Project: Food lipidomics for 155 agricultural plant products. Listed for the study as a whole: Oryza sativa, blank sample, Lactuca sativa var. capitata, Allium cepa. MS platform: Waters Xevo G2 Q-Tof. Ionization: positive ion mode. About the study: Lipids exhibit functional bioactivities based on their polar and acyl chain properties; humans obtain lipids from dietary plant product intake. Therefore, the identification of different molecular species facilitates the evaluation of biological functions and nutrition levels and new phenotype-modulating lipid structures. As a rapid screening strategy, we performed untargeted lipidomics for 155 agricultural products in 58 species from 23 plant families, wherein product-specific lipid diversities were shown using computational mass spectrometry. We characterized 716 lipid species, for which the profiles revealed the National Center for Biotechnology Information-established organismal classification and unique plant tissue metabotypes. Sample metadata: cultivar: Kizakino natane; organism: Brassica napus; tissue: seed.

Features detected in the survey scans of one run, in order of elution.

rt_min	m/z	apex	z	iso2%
1.69	121.126	4.6e2	-	-
1.69	195.130	3.6e2	-	-
1.69	287.221	1.1e3	-	-
1.69	319.231	6.7e2	-	-
1.69	179.068	5.8e2	-	-
1.69	207.159	4.5e2	-	-
1.69	346.268	4.0e2	-	-
1.69	321.236	3.8e2	-	-
1.70	205.087	5.0e2	-	-
1.70	121.121	4.7e2	-	-
1.70	119.091	4.6e2	-	-
1.70	163.133	4.2e2	-	-
1.70	200.170	3.5e2	-	-
1.71	171.131	6.6e2	-	-
1.71	280.236	6.1e2	-	-
1.71	187.127	3.6e2	-	-
1.72	538.349	1.6e3	1	-
1.72	391.282	1.5e3	-	-
1.72	478.289	8.7e2	-	-
1.72	211.170	4.0e2	-	-
1.72	304.246	4.0e2	-	-
1.72	281.252	1.1e3	-	-
1.72	298.278	9.7e2	-	-
1.72	263.239	9.5e2	-	-
1.72	164.958	5.5e2	-	-
1.72	193.141	4.4e2	-	-
1.72	111.089	3.3e2	-	-
1.73	280.229	9.6e2	-	-
1.73	340.397	5.0e2	-	-
1.73	261.244	1.6e3	-	-
1.73	199.171	1.3e3	-	-
1.73	103.956	7.9e2	-	-
1.74	281.247	9.9e2	-	-
1.74	478.295	6.7e2	1	-
1.74	111.117	6.6e2	-	-
1.74	319.284	4.0e2	-	-
1.74	185.114	4.9e2	-	-
1.74	227.199	4.0e2	-	-
1.74	105.954	3.7e2	-	-
1.75	287.216	5.4e2	-	-
